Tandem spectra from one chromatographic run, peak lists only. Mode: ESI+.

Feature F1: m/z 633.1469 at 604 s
163.1474 [13.1] | 172.0226 [13.8]
235.0983 [17.7] | 328.1521 [14.4]
332.0115 [14.6] | 336.3991 [13.5]
439.9251 [14.2] | 463.3009 [30.0]
527.8603 [15.3] | 617.4255 [100.0]
631.4816 [63.4]

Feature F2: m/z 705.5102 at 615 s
703.4954 [6.3] | 705.5106 [100.0]

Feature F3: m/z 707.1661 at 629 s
271.0722 [4.3] | 322.3229 [5.4]
352.7268 [4.6] | 404.1159 [4.8]
416.3154 [4.4] | 468.8989 [4.6]
485.1113 [7.1] | 560.1447 [4.2]
562.5608 [5.0] | 573.2797 [15.5]
607.3881 [18.2] | 663.4540 [100.0]
664.4564 [8.5] | 691.3431 [8.2]

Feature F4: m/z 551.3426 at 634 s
163.1114 [10.4] | 219.1739 [27.7]
233.1531 [17.7] | 243.1008 [4.2]
259.1687 [73.4] | 260.1720 [11.8]
261.1109 [5.0] | 271.0951 [3.4]
289.1063 [4.5] | 317.1739 [4.3]
333.1685 [7.1] | 347.0908 [3.8]
365.1009 [7.6] | 383.1449 [3.4]
393.2047 [3.2] | 421.1574 [7.9]
421.2113 [4.2] | 439.2072 [21.4]
440.2093 [4.6] | 449.2671 [6.9]
477.2641 [8.0] | 495.2667 [54.8]
496.2699 [15.1] | 505.3299 [14.7]
506.3335 [6.4] | 533.3231 [6.8]
534.3254 [3.6] | 551.3432 [100.0]

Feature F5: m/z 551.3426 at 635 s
203.1063 [5.4] | 219.1739 [18.8]
231.1010 [4.1] | 233.1531 [17.3]
259.1688 [31.7] | 277.1068 [4.2]
289.1062 [4.5] | 317.1742 [6.6]
333.1688 [13.0] | 383.1485 [4.9]
393.2064 [6.0] | 395.2567 [13.2]
421.2021 [13.0] | 423.3257 [4.8]
439.2108 [31.2] | 440.2141 [7.7]
449.2679 [18.2] | 451.3202 [15.3]
452.3235 [6.7] | 465.2450 [4.3]
477.2657 [22.0] | 478.2682 [5.8]
495.2731 [100.0] | 496.2764 [35.3]
505.3305 [35.7] | 506.3331 [9.8]
533.3256 [34.6] | 534.3294 [12.2]

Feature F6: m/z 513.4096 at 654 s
153.0909 [2.2] | 195.1015 [3.2]
207.1378 [28.4] | 208.1410 [3.6]
209.1534 [21.3] | 210.1566 [2.5]
221.1534 [1.2] | 275.2004 [1.5]
277.2161 [1.6] | 305.2106 [1.5]
331.2628 [1.8] | 333.2785 [8.5]
334.2819 [1.9] | 457.2925 [3.1]
485.3621 [3.6] | 486.3660 [1.4]
513.4122 [100.0]

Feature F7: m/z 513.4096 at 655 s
153.0908 [1.9] | 207.1377 [12.9]
208.1421 [1.5] | 209.1533 [31.7]
210.1572 [2.2] | 221.1530 [4.2]
275.2005 [1.4] | 277.2157 [2.1]
303.2328 [1.5] | 331.2625 [2.1]
333.2783 [21.5] | 334.2823 [3.7]
401.2318 [1.8] | 439.2887 [2.1]
457.2946 [7.4] | 485.3619 [20.7]
486.3655 [5.9] | 495.3948 [4.0]
496.4001 [2.5] | 511.3965 [1.8]
513.4120 [100.0]

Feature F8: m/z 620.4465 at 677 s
362.2310 [9.1] | 380.2404 [100.0]
381.2420 [4.6] | 517.4205 [6.8]
563.4277 [48.8] | 602.4391 [8.6]
620.4499 [21.1]

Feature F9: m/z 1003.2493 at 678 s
91.0574 [13.0] | 167.0548 [25.9]
169.0516 [11.2] | 223.0638 [19.6]
225.0438 [9.9] | 239.0953 [12.8]
285.0091 [13.3] | 299.0607 [42.2]
300.0607 [29.0] | 301.0589 [31.1]
355.0692 [92.5] | 356.0710 [65.2]
357.0674 [100.0] | 358.0684 [39.0]
359.0292 [56.0] | 359.0674 [14.4]
360.0287 [37.9] | 361.0255 [58.6]
362.0254 [22.8] | 371.1000 [12.9]
372.1019 [11.5] | 373.0862 [16.5]
374.0822 [15.6] | 375.0769 [23.1]
376.0793 [10.1] | 429.0923 [8.6]
431.0876 [15.5] | 1003.2414 [53.9]

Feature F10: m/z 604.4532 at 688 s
346.2352 [53.7] | 364.2451 [100.0]
365.2477 [6.2] | 382.2542 [5.5]
487.4080 [7.5] | 529.4183 [7.9]
547.4327 [63.2] | 549.3101 [8.1]
586.4454 [36.5] | 587.4127 [11.7]
604.4541 [37.5]

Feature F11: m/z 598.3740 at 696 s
261.1326 [4.4] | 293.1748 [7.2]
295.0116 [4.5] | 419.2359 [6.5]
422.8801 [4.4] | 474.2856 [4.5]
475.2964 [28.8] | 510.2684 [7.8]
579.2719 [9.1] | 596.3841 [100.0]

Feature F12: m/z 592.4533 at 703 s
275.1984 [5.8] | 332.2187 [49.0]
350.2296 [100.0] | 368.2414 [4.6]
475.4149 [9.1] | 517.2734 [4.3]
517.4221 [7.8] | 535.4321 [18.4]
573.3983 [13.2] | 574.4548 [29.3]
575.4050 [4.5] | 592.4539 [41.3]

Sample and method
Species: Ostreopsis
Instrument: LTQ Orbitrap Elite
Preparation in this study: Culture supernatant extracted by solid phase extraction on PPL at pH 2 or pH 8, eluted with methanol; LC-MS/MS on LTQ Orbitrap Elite, HCD 25 fragmentation in some runs.
Extract: PPL solid phase extraction at pH 8
Material: culture supernatant
Method: HCD 25 fragmentation
Title: Non-targted LC-MS/MS of Ostreopsis exometabolome from culture PPL extracts and PLTX standard
Tags: Ostreopsis, DOM, exometabolome
